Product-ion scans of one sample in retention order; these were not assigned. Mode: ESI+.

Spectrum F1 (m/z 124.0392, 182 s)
124.0405	100
79.0572	3

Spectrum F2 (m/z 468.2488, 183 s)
468.2446	100
466.2260	21
466.1797	14
327.1305	56
322.2132	20
292.1965	17
287.1391	17
255.1029	15
243.1285	12
204.0986	12
177.0515	28
148.0784	14
147.0412	26
86.1007	21

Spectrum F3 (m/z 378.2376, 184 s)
376.7297	16
274.1859	15
265.1507	20
262.1176	15
247.1452	31
233.1579	17
219.1501	16
214.1624	26
213.1589	100
186.1680	28
185.1642	79
153.0518	19
120.0792	59
86.0950	58

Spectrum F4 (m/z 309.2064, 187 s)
307.1500	100
281.1335	57
273.1845	44
270.7782	43
235.0889	43
223.1344	43
219.0864	45
203.1056	51
182.0830	56
175.1130	51
164.0690	81
119.0879	46
86.0964	68
81.0710	69

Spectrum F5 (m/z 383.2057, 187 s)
381.1967	100
365.2016	52
348.1867	49
347.1786	53
341.2310	40
329.1716	44
313.1031	39
283.0555	40
273.1915	45
257.1408	45
206.0960	39
185.1374	41
120.0835	51
110.0718	67

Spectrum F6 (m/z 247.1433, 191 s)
247.1418	100
231.1392	17
229.1362	26
228.2330	11
223.0204	13
205.1614	10
189.0872	16
177.0908	25
171.0342	11
157.0930	10
156.0821	28
131.0682	15
130.0616	19
107.0875	11

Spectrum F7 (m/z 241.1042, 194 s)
241.1003	100
227.8674	12
202.1661	10
198.0987	24
174.0455	13
170.0666	10
165.9865	13
153.0052	10
152.0874	10
127.1570	13
118.9440	12
107.0487	22
81.0688	10
76.0358	11

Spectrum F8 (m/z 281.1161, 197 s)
281.1173	100
265.1281	6
263.1028	24
259.0499	9
245.1250	6
187.0749	11
185.0238	8
161.0585	33
145.0663	13
133.0665	24
116.0535	6
107.0485	20
86.0983	11
83.0866	6

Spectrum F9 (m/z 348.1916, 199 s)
348.1906	100
346.2478	14
346.2017	25
329.1754	12
305.1995	12
304.2003	78
286.1872	28
269.1891	15
268.1844	14
267.0700	13
222.1510	11
174.1011	30
110.0720	11
106.0525	10

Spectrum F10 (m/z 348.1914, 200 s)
348.1930	100
346.2099	39
346.1309	19
341.9337	18
337.1480	21
318.1823	20
305.2083	16
304.2036	31
286.1892	28
269.1494	16
227.9529	17
174.0999	18
151.1132	17
151.0868	17

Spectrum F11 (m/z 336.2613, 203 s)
334.2996	21
334.1889	43
314.6738	20
307.2370	100
293.0783	22
290.2307	28
283.0968	23
277.1159	26
271.1663	26
216.0436	22
208.1179	21
194.0209	22
174.1190	28
163.1087	28

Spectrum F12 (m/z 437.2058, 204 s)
437.2043	100
435.2315	22
435.2094	25
435.1463	17
435.1271	15
434.2427	15
422.1665	15
393.2204	15
371.1825	24
300.1843	18
242.0495	15
150.0570	25
130.0863	16
114.0639	25

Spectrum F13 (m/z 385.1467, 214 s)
385.1472	100
383.2796	3
383.2059	5
383.1646	7
367.2082	5
323.0571	3
259.1087	4
254.0441	3
248.1352	3
217.1382	5
166.0827	5
121.0622	4
120.0807	4
84.0821	4

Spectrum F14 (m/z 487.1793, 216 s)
487.1802	100
485.3040	32
485.1772	4
484.3005	73
469.1862	3
455.3145	3
441.3118	3
438.2971	11
401.1520	3
343.1523	3
319.2219	3
276.1443	3
156.0728	7
150.0563	3

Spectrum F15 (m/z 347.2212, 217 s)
345.1862	100
332.1532	55
330.2153	70
330.1919	44
329.2100	66
329.1431	53
327.1731	78
327.1064	71
277.2129	66
198.0931	62
185.1278	49
146.0649	54
125.0970	77
81.0710	46

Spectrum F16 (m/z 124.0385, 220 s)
124.0389	100
113.9629	3

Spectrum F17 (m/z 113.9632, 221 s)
113.9640	100
90.9497	28

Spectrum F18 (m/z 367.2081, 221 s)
367.2061	100
365.2001	16
365.1448	12
361.8589	8
351.0976	8
345.1262	9
333.0895	8
315.2058	8
248.1026	8
242.0919	10
205.0215	9
202.1233	8
156.0802	13
126.0922	11

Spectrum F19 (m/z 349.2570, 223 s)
347.1938	68
330.2549	53
313.2365	77
313.1037	71
295.2263	88
282.0797	47
277.2124	100
275.2018	48
230.1548	53
131.0865	64
129.0673	56
111.0780	55
93.0592	60
84.0821	68

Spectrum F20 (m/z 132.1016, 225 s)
132.1001	50
129.0751	13
113.9635	15
86.0972	100

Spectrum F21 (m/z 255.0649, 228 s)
255.0630	100
246.1463	8
242.0848	9
237.1484	12
232.0719	8
227.0748	17
222.1729	9
210.0245	11
183.0707	14
173.1374	10
137.0305	8
119.0480	13
116.9905	10
83.0612	11

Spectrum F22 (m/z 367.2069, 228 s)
367.2087	100
365.2411	11
365.1966	24
365.1374	18
355.1316	8
351.2267	7
312.9465	7
303.1199	9
259.0862	11
254.1081	8
222.1190	9
193.0972	8
173.1313	9
151.0899	7

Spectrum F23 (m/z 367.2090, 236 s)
367.2093	100
365.2501	6
365.1848	10
360.2070	5
349.2110	5
347.2076	6
337.1597	5
328.1821	7
325.0782	5
297.0939	5
290.1466	5
257.1711	5
151.0846	5
116.0783	5

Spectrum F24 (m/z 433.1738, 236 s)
433.1770	100
431.2462	15
431.2121	23
430.2887	23
419.2936	15
412.2528	14
313.1762	14
302.1519	14
272.0590	16
220.1478	14
215.0762	17
179.1415	12
159.0932	20
147.0442	16

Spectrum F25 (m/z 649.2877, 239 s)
649.2835	100
618.2618	21
617.2654	45
478.2079	24
477.1868	42
476.1813	16
418.1765	45
417.1661	13
321.1420	16
306.1527	14
305.1511	38
303.1393	15
285.1218	17
204.0632	18

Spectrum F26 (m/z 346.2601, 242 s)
346.2610	100
344.2271	13
340.7121	10
313.1948	10
301.1483	11
293.2191	10
273.1835	14
273.1464	13
270.1170	9
245.1092	11
162.0405	11
160.1322	25
155.1063	24
142.1233	10

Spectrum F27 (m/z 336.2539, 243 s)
336.2550	100
334.7233	11
334.2338	26
328.1936	10
317.1787	9
317.0952	13
297.0801	12
292.2314	10
256.1284	10
193.0897	11
185.9699	9
180.1040	10
124.0993	9
121.0476	9

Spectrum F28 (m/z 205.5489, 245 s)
203.0498	42
195.2398	9
195.0448	7
194.0409	100
194.0075	7
185.0375	45
182.0409	72
180.0435	25
173.0349	82
164.0308	85
155.0267	19
153.0406	7
147.0432	9
146.0269	9

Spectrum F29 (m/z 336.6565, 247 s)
335.1458	11
326.1484	13
325.1479	100
318.1981	10
316.3512	9
316.1367	11
297.1072	9
249.1586	9
181.0567	10
150.0959	8
133.0985	11
125.0863	11
124.0741	13
83.0865	12

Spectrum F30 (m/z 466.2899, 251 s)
466.2939	100
464.2979	5
449.2103	5
422.2977	6
420.2868	12
293.1289	5
277.1031	4
259.1233	4
231.0686	4
173.0812	9
156.0756	20
121.0992	3
110.0741	7
87.0457	14

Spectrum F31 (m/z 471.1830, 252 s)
471.1808	100
469.3112	30
469.2267	21
469.1666	16
468.3073	51
468.2490	21
453.2837	9
451.2924	9
451.1702	9
423.1526	7
295.1661	7
133.0994	7
116.0719	12
114.0671	7

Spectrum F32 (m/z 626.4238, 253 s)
626.4255	100
624.3283	8
623.2780	9
608.4196	10
513.3375	7
329.2162	8
298.2145	10
228.1765	7
216.1323	8
215.1403	6
199.1816	8
198.1200	8
169.1279	6
115.0873	11

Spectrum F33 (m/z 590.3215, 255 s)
590.3212	100
587.2957	21
469.2576	16
468.2537	20
442.2719	47
425.2423	23
424.2744	22
424.2477	41
345.1698	16
344.1737	54
343.1627	69
277.1940	21
206.1183	42
86.0957	22

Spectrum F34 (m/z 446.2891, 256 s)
446.2934	100
444.2025	9
418.7278	10
404.2901	19
365.1718	9
237.1448	11
189.0887	9
159.1050	9
150.0526	8
133.0318	12
119.0905	9
118.0849	13
110.0716	14
104.0533	14

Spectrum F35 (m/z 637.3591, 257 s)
637.3536	100
635.3098	82
604.2892	25
603.2781	48
592.3254	28
591.3240	23
494.2320	28
467.2330	48
466.2320	76
353.1020	34
344.1681	31
339.1404	45
337.1292	22
163.1013	26

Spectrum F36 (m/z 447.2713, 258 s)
447.2693	100
445.2518	12
445.1841	16
437.7308	11
433.2632	8
404.2902	8
364.2858	10
353.2495	8
279.2285	14
211.0432	9
156.0749	19
150.0598	30
137.0642	7
104.0539	12

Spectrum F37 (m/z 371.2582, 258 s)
371.2543	100
369.2110	29
354.2492	27
353.2496	44
351.1886	28
299.2163	23
241.1576	27
230.1373	24
197.1327	24
188.1660	37
184.1224	24
131.0859	29
121.1019	29
95.0859	27

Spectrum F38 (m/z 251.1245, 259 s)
251.1224	100
241.1398	15
231.1145	10
223.1194	13
222.0766	15
218.1259	11
213.1297	10
205.1348	10
182.1901	12
179.0509	13
172.9565	10
169.0909	13
123.1190	12
81.0703	11

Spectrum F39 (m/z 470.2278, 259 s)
470.2229	48
468.3013	14
468.2038	5
467.3362	5
369.2431	4
347.1581	4
346.1467	20
345.1436	100
327.1280	6
240.1262	5
226.1092	5
213.0999	7
194.0876	5
158.1135	6

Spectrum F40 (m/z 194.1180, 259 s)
194.1159	100
188.0291	7
151.0784	8
149.0118	19
135.0499	22
124.1117	6
120.0841	10
106.0728	9
89.0638	8

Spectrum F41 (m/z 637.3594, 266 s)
637.3544	52
635.3140	100
635.2537	34
604.2822	41
603.2815	60
592.3127	47
591.3105	56
466.2355	99
393.1989	33
387.1907	76
359.1651	45
358.1514	51
339.1348	58
299.1459	78

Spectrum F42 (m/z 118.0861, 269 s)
118.0867	100
115.0526	5

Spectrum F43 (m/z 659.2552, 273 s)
659.2514	100
657.3762	5
657.3093	8
656.4089	7
639.7634	7
618.9254	6
557.2117	13
475.2975	5
439.1986	7
349.1582	6
301.1622	5
243.1153	5
120.0833	5
86.0964	7

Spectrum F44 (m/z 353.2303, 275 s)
353.2311	100
351.2678	6
351.2054	19
337.2371	6
301.6711	4
259.2031	6
252.1347	5
246.0022	4
212.0827	4
185.1316	5
176.0730	4
169.0621	6
149.0954	4
109.1000	5

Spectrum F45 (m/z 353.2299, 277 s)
353.2291	100
351.2171	32
337.2394	12
333.2012	12
319.2230	7
319.1985	6
311.1692	6
306.0845	5
243.1346	6
241.1921	6
217.1592	8
193.1268	7
173.0760	5
143.1189	5

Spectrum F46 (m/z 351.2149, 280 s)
351.2164	100
349.2025	13
349.1668	15
331.2536	8
318.2362	8
313.2428	17
306.2205	10
296.2283	12
290.1858	15
280.1317	9
232.0450	8
229.1523	13
134.0416	12
120.0813	9

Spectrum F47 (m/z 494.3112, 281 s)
492.3128	69
491.3336	30
476.2978	100
473.3276	29
462.2645	36
458.2916	28
376.2096	87
331.0789	57
313.1812	29
312.1960	52
304.1888	66
191.1471	28
182.0803	32
147.1155	33

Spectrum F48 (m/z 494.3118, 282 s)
492.2872	28
491.2819	18
477.3052	25
476.2982	85
455.3077	19
377.2022	22
376.2118	100
331.0852	24
330.2036	24
313.1762	23
312.1965	60
304.1826	25
258.1949	18
175.1453	37

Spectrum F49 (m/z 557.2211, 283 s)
557.2207	100
555.3496	6
555.2026	13
554.2502	6
554.2004	4
418.1984	4
408.2217	3
276.1874	5
261.0334	3
201.1220	4
199.1066	3
183.1149	3
170.0495	3
136.0715	5

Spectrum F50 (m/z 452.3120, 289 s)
452.3125	100
450.2902	19
450.2221	9
409.2019	8
408.3111	10
407.3003	10
406.3045	17
233.1059	8
157.0992	8
156.0783	25
147.1172	9
137.0214	8
131.0795	10
110.0717	8

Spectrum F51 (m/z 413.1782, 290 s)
413.1799	100
411.2370	4
411.1866	3
405.2297	3
404.2369	3
395.2820	4
395.1319	3
371.2031	3
353.2045	3
299.1096	12
260.2185	3
223.1465	3
177.0518	4
133.0997	3

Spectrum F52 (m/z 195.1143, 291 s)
195.1128	100
190.0470	16
189.0435	20
186.1120	32
186.0777	16
177.0981	24
174.1774	27
174.0854	17
173.9877	30
167.0741	15
144.0667	14
136.0530	15
135.0435	21
125.0503	29

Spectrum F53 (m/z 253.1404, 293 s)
253.1421	100
249.1555	10
231.0977	11
219.2157	17
192.0485	12
191.9239	15
188.0816	13
180.0760	16
177.0042	15
173.0929	11
137.0573	10
134.0447	11
120.0804	13
109.1033	10

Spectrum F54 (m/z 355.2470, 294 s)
355.2488	93
353.2284	100
353.1677	14
338.2540	15
333.1432	11
333.1241	11
287.1187	10
213.0789	13
199.1454	12
177.0564	10
171.1138	10
119.0867	10
107.0836	11
93.0689	13

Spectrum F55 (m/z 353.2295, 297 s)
353.2248	100
351.2103	11
344.1923	11
344.1797	9
341.1663	13
328.1015	9
319.6840	10
317.2193	12
308.0600	10
306.1253	10
270.1200	10
209.1324	9
119.0840	11
95.0866	11

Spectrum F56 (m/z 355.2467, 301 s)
355.2426	100
353.2223	15
353.1902	6
339.1675	7
331.1912	11
322.1860	8
317.2127	8
295.1695	6
201.1187	8
189.0904	8
173.1299	6
159.1175	7
123.1154	6
121.1057	8

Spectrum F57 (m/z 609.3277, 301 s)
609.3348	100
607.3074	40
606.3264	24
482.2356	17
294.1892	20
293.1896	67
291.1708	39
275.1759	14
168.1001	42
166.0819	38
150.0894	25
149.0798	13
148.0754	33
126.0898	14

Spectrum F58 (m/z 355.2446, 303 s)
353.2433	88
337.2543	50
333.2578	52
231.1403	50
185.1336	59
176.1491	55
161.1358	68
159.1149	100
147.1141	51
146.1051	58
143.0840	46
123.1160	67
121.1015	79
107.0866	92

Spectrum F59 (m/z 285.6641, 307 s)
283.1624	28
274.1564	16
272.1525	49
260.1452	56
251.1389	78
242.1356	76
233.1290	51
225.1222	14
224.1240	100
223.1141	26
215.1802	15
215.1197	79
206.1132	29
85.0640	15

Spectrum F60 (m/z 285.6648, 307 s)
275.1334	35
274.1502	98
272.1544	99
263.1453	29
260.1452	90
251.1370	69
250.1264	32
242.1286	35
233.1324	53
224.8296	25
224.1232	100
215.1211	93
190.1187	25
187.1352	28

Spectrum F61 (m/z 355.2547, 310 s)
355.2498	100
353.2680	3
353.2291	20
337.2549	6
337.1774	5
320.2457	4
259.1757	4
185.1379	5
177.1333	3
161.1371	6
159.1188	7
149.1325	3
147.1185	5
95.0894	3

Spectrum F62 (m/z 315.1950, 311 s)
315.1927	77
293.1506	18
279.2284	100
279.1496	25
269.1873	69
255.1692	15
253.1982	14
251.1738	40
223.1456	15
213.1227	15
209.1340	14
195.1163	54
175.1131	20
157.1047	16

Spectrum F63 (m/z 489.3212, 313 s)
489.3144	100
487.2223	32
473.2990	35
471.3229	51
425.3108	58
407.2943	35
233.1558	52
202.1310	30
193.1577	35
163.1471	33
161.1343	38
159.1131	37
145.0979	45
131.0863	37

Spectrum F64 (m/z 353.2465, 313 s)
353.2427	100
336.2400	16
335.3044	14
335.2337	23
321.1826	21
320.1680	19
317.2233	23
297.1850	15
292.1743	14
285.1857	21
235.1463	15
171.1161	15
143.0889	17
105.0701	17

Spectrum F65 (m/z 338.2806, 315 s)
338.2776	100
317.7152	4
317.1647	4
296.1566	4
257.1388	4
246.1347	4
226.1552	20
166.1319	5
161.1314	7
157.0960	6
142.0876	6
121.0711	4
107.0856	6
97.1048	4

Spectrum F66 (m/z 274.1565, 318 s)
274.1533	19
272.1576	41
263.1458	23
262.8823	16
254.1583	17
242.1358	18
233.1284	100
227.2436	18
224.1318	60
223.1059	35
215.1189	31
190.0924	23
185.1323	21
81.0712	18

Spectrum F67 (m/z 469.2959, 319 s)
465.2521	9
457.7893	9
448.7857	14
448.2455	16
447.2420	65
446.7795	44
446.2802	100
437.7765	19
437.2768	32
431.2777	9
430.2340	9
429.2304	30
411.2209	12
355.2612	16

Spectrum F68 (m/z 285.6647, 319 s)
283.1609	9
274.1556	13
272.1555	37
263.1500	61
260.1431	17
254.1443	53
251.1441	10
242.1342	15
233.1296	50
224.1250	100
215.1196	44
200.1219	6
185.1338	6
185.0899	7

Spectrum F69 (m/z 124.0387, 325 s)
124.0382	100
99.9454	5

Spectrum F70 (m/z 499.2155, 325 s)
499.2111	88
497.2750	19
487.2988	8
483.2993	10
482.2859	15
476.8093	12
465.3030	18
464.2815	100
330.1652	10
229.1983	10
216.0626	12
191.1409	11
175.1505	8
149.1367	11

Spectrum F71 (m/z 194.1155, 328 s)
194.1163	100
191.0769	6
185.1090	9
180.9961	8
175.1465	10
174.9760	7
174.9438	8
170.9448	8
156.9535	5
146.9745	5
137.1048	6
135.0476	7
103.0506	7
98.9758	9

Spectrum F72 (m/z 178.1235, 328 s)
178.1208	100
173.0359	8
163.0277	10
159.9679	14
149.0108	16
146.1632	5
135.1160	9
119.0473	8
114.0409	7
81.0320	5

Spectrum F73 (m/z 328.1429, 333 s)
328.1422	100
315.1183	12
313.3242	13
305.1382	13
298.1287	53
269.1263	16
268.1213	32
238.1133	42
215.1059	18
208.1001	24
201.0928	19
196.1063	13
187.0781	11
183.1128	14

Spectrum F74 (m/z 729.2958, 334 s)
729.2949	100
727.2711	10
725.4491	5
721.5173	4
708.3786	5
584.1363	4
557.2357	5
539.2058	4
506.2087	5
299.1083	5
295.2386	4
266.0589	4
200.0707	4
120.0813	6

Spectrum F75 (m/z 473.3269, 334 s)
473.3219	100
471.3150	38
455.3460	27
455.3135	30
453.3275	33
217.1608	25
203.1798	23
187.1477	38
177.1637	22
173.1303	29
159.1177	27
149.1324	45
147.1166	29
131.0884	22

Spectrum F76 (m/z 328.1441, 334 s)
328.1407	100
315.6795	16
305.6910	14
305.1826	12
303.6699	29
303.1611	15
299.1411	13
298.1308	89
294.2214	16
274.1418	13
268.1183	37
238.1055	20
201.0914	12
143.0822	14

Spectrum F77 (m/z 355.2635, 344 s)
355.2599	100
353.2263	7
312.2934	14
301.2138	8
294.2870	6
291.1495	6
271.1602	6
268.1312	7
261.1920	6
213.1594	8
200.0427	6
188.0664	5
184.2013	5
143.0822	5

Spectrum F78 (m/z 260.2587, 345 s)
260.2556	100
242.2457	24
224.2403	13
223.0473	7
218.1395	12
212.2351	24
199.2192	7
198.2219	16
184.9899	20
176.8892	7
157.0999	10
149.0123	8
139.9876	7
91.0568	10

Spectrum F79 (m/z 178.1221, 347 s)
178.1242	100
169.0754	12
154.9385	7
149.0107	7
147.0256	15
146.0266	8
135.1149	7

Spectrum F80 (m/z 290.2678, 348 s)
290.2661	100
286.1461	7
278.1826	10
255.1823	13
250.9426	8
242.2489	13
235.2003	12
189.0948	8
171.1006	11
123.1203	10
119.0901	10
109.0996	14
107.0840	6
89.0801	7

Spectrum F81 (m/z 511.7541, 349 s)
509.3435	8
501.7484	7
501.2503	20
500.7502	41
500.2451	100
491.7426	6
491.2466	11
482.0911	5
481.0794	21
425.0932	9
283.2388	5
279.0390	15
219.0161	4
201.0076	6

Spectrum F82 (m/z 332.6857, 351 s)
322.1804	32
321.6857	29
321.1798	70
310.6823	25
309.6739	26
292.1610	20
279.2275	19
277.2195	24
276.1670	20
271.1433	100
217.0311	19
178.0628	20
173.1296	31
123.1153	33

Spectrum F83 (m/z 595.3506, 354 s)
595.3494	42
593.3507	9
593.2996	12
575.3049	7
565.3022	7
470.2700	18
468.2451	12
444.3088	6
345.1682	7
305.1803	25
304.1781	10
303.1707	68
181.1059	23
180.1007	100

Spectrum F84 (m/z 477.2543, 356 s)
477.2484	21
475.3415	14
457.2932	14
450.2597	17
449.2567	100
439.3254	7
431.2480	37
413.2344	23
411.3337	11
395.2269	16
202.1687	10
201.1644	7
177.1671	10
107.0878	8

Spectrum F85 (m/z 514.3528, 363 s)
514.3568	100
512.3116	11
511.3588	5
507.4478	5
484.3409	20
467.2814	14
465.2616	4
449.2545	6
447.2319	5
297.1374	5
227.1804	5
199.1472	6
135.1184	5
131.0914	6

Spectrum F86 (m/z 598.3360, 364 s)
598.3391	13
596.3807	5
580.3276	9
575.2913	5
566.2898	5
547.2910	6
447.2454	8
353.2518	5
229.1516	5
209.0631	20
208.0608	100
191.0457	5
190.0482	32
162.0545	70

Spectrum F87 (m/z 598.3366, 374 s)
598.3369	7
580.3372	3
575.2980	4
209.0637	10
208.0594	100
191.0506	4
190.0490	15
162.0547	54

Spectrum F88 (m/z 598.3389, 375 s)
575.2998	4
565.3105	3
559.2968	7
547.3167	4
511.2664	4
457.2628	3
285.1221	3
209.0632	9
208.0592	100
191.0571	4
190.0497	26
182.1189	3
163.0555	7
162.0551	83

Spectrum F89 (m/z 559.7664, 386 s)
557.3536	15
549.2585	32
548.7644	42
548.2582	100
548.2106	25
539.2557	42
451.0783	23
305.0207	18
303.0324	14
229.1414	26
175.1451	24
170.9992	20
149.1344	15
127.0399	20

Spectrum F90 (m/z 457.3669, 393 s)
457.3622	100
455.3535	80
439.3541	75
421.3466	61
409.3468	68
233.1900	42
219.1738	65
203.1765	43
201.1619	39
175.1477	53
161.1331	45
159.1168	37
145.0994	49
119.0862	59

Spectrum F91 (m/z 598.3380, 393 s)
598.3408	8
596.7260	7
596.2191	8
562.3171	5
356.2658	9
355.2639	30
247.0451	3
243.0697	15
209.0619	8
208.0599	100
190.0493	20
175.0417	3
163.0579	4
162.0552	44

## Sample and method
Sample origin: Mus musculus
Acquired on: maXis
Antibiotics: none
Time: 6 months
Method: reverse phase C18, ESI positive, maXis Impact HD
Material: feces
Treatment: normal chow diet
Strain: C57Bl/6
Genotype: wild type
Extract: ethanol-water (9:1)
Title: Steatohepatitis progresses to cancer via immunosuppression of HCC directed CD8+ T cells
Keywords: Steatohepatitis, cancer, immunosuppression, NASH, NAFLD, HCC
